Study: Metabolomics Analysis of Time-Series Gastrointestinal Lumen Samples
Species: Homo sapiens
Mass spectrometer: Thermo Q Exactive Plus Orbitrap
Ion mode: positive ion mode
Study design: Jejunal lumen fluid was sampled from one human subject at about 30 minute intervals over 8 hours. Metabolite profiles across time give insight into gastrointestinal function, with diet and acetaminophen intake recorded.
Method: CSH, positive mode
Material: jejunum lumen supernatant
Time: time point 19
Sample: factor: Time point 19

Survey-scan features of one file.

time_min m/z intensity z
2.54 683.546 9.7e4 -
2.54 313.275 9.5e4 -
2.55 566.351 1.1e5 -
2.55 331.286 9.2e4 -
2.57 140.069 1.2e5 -
2.57 214.145 4.2e5 -
2.57 337.309 2.0e5 -
2.57 197.168 8.2e4 -
2.58 199.184 1.0e5 -
2.58 140.998 8.4e4 -
2.60 404.297 1.1e5 -
2.60 158.036 9.8e4 -
2.61 142.004 2.8e5 -
2.61 196.184 8.8e4 -
2.62 466.331 1.3e5 1
2.63 214.036 4.7e5 -
2.63 214.106 4.2e5 -
2.63 214.068 1.3e5 -
2.63 280.891 8.9e4 -
2.64 430.391 1.9e5 1
2.64 252.047 1.8e5 -
2.64 196.219 9.1e4 -
2.64 214.058 8.8e4 -
2.65 398.899 1.3e5 -
2.66 439.316 1.4e5 -
2.66 196.157 8.7e4 -
2.67 399.396 2.9e5 1
2.67 354.338 2.8e5 1
2.67 376.320 2.0e5 1
2.67 336.328 1.2e5 -
2.67 214.062 1.0e5 -
2.68 674.465 4.9e5 1
2.68 702.497 3.2e5 1
2.68 695.395 2.8e5 1
2.69 196.121 9.8e4 -
2.70 538.389 8.4e4 -
2.72 141.139 1.3e5 -
2.72 672.529 1.1e5 -
2.73 628.502 1.4e5 -
2.73 198.197 1.3e5 -
2.73 509.242 1.2e5 -
2.73 158.035 1.0e5 -
2.74 357.301 3.3e5 1
2.74 196.181 1.8e5 -
2.74 743.563 1.2e5 -
2.74 735.577 1.2e5 -
2.74 339.291 1.1e5 -
2.74 374.328 8.1e4 -
2.75 395.257 2.5e5 1
2.75 441.254 1.3e5 -
2.75 164.931 1.0e5 -
2.75 140.998 8.2e4 -
2.76 584.476 1.9e5 -
2.77 196.160 1.5e5 -
2.77 158.020 8.7e4 -
2.78 540.449 3.1e5 1
2.78 252.047 1.3e5 -
2.78 225.210 1.2e5 -
2.79 435.252 1.8e5 1
2.79 214.116 1.3e5 -
2.79 442.354 1.1e5 -
2.79 466.887 1.1e5 -
2.79 496.423 2.6e5 1
2.79 418.312 1.0e5 -
2.80 414.323 2.4e5 1
2.81 452.396 2.1e5 1
2.82 420.887 9.2e4 -
2.83 408.370 1.9e5 -
2.83 213.229 1.4e5 -
2.83 214.958 1.3e5 -
2.83 164.137 9.2e4 -
2.84 214.145 4.4e5 -
2.84 142.004 2.8e5 -
2.84 214.064 9.5e4 -
2.85 364.343 1.2e5 -
2.85 516.403 9.1e4 -
2.85 260.152 8.8e4 -
2.85 374.328 1.5e5 -
2.85 455.171 9.4e4 -
2.86 447.271 1.6e5 -
2.86 523.158 1.2e5 -
2.86 303.290 8.2e4 -
2.87 395.257 3.8e5 1
2.87 357.301 1.9e5 -
2.87 254.213 9.7e4 -
2.88 256.228 1.2e5 -
2.88 440.411 1.0e5 -
2.88 302.142 9.2e4 -
2.88 246.244 8.3e4 -
2.89 214.113 1.7e5 -
2.91 417.370 3.7e5 1
2.91 266.153 1.8e5 -
2.91 362.304 1.5e5 -
2.91 406.295 1.2e5 -
2.92 208.171 5.2e5 1
2.92 227.213 5.0e5 -
2.92 211.170 4.6e5 -
2.92 173.133 4.6e5 1
2.92 175.149 4.6e5 1
2.92 191.144 4.1e5 -
2.92 444.381 4.1e5 1
2.92 236.163 3.0e5 -
2.92 266.174 2.7e5 -
2.92 163.149 2.1e5 -
2.92 793.631 2.0e5 -
2.92 445.402 1.9e5 -
2.92 286.239 1.7e5 -
2.92 209.178 1.2e5 -
2.92 170.155 1.1e5 -
2.92 181.159 1.0e5 -
2.92 147.117 8.3e4 -
2.92 214.151 4.0e5 -
2.92 368.317 1.8e5 -
2.92 210.186 1.5e5 -
2.92 414.870 1.3e5 -
2.92 221.176 1.0e5 -
2.92 230.141 8.4e4 -
2.93 554.178 2.1e5 1
2.93 196.162 1.4e5 -
2.94 167.155 1.7e5 -
2.95 434.019 8.2e4 -
2.95 379.283 2.2e5 -
2.95 214.068 1.2e5 -
2.95 429.241 8.7e4 -
2.96 424.898 1.7e5 -
2.96 196.180 1.7e5 -
2.96 346.882 1.5e5 -
2.96 198.178 1.5e5 -
2.96 420.887 1.4e5 -
2.96 140.069 1.1e5 -
2.96 128.954 9.1e4 -
2.96 258.151 9.0e4 -
2.96 196.222 8.8e4 -
2.96 381.300 8.8e4 -
2.97 580.366 1.1e5 -
2.98 196.160 1.5e5 -
2.98 197.168 1.0e5 -
2.98 302.307 9.7e4 -
2.98 196.122 8.2e4 -
2.98 456.349 1.2e5 -
2.98 239.226 8.6e4 -
2.98 218.152 8.4e4 -
2.99 414.271 1.7e5 -
2.99 302.142 1.1e5 -
2.99 214.116 1.1e5 -
2.99 272.223 8.3e4 -
2.99 456.858 8.2e4 -
3.00 214.148 5.2e5 -
3.00 362.928 2.8e5 -
3.00 256.228 1.7e5 -
3.00 218.921 1.3e5 -
3.00 466.887 1.3e5 -
3.00 198.195 1.3e5 -
3.00 237.077 1.0e5 -
3.00 254.213 9.3e4 -
3.00 275.279 8.8e4 -
3.00 278.210 8.4e4 -
3.01 546.402 4.1e5 1
3.01 142.004 2.7e5 -
3.01 540.892 1.1e5 -
3.01 173.079 8.3e4 -
3.01 196.184 8.3e4 -
3.01 518.371 4.3e5 1
3.01 523.326 2.9e5 -
3.01 398.899 1.3e5 -
3.02 214.106 4.2e5 -
3.02 252.047 1.5e5 -
3.02 534.875 1.1e5 -
3.02 217.106 1.1e5 -
3.03 430.915 2.2e5 -
3.03 352.899 1.6e5 -
3.03 225.210 1.3e5 -
3.04 236.163 3.5e5 -
3.04 196.119 1.0e5 -
3.04 208.171 4.2e5 -
3.04 417.370 3.9e5 -
3.04 191.144 3.6e5 -
3.04 793.631 3.3e5 1
3.04 227.165 1.4e5 -
3.04 368.317 1.3e5 -
3.04 294.169 1.1e5 -
3.04 214.061 1.1e5 -
3.04 209.178 1.1e5 -
3.04 196.157 1.0e5 -
3.04 340.322 9.8e4 -
3.04 388.396 9.4e4 -
3.04 234.116 8.7e4 -
3.05 175.149 4.9e5 -
3.05 266.174 4.8e5 -
3.05 221.176 4.2e5 -
3.05 227.213 3.5e5 -
3.05 181.159 3.4e5 -
3.05 173.133 3.4e5 -
3.05 163.149 2.8e5 1
3.05 220.168 2.0e5 -
3.05 445.401 1.9e5 -
3.05 245.176 1.3e5 -
3.05 334.310 1.2e5 -
3.05 210.186 1.2e5 -
3.05 286.239 1.2e5 -
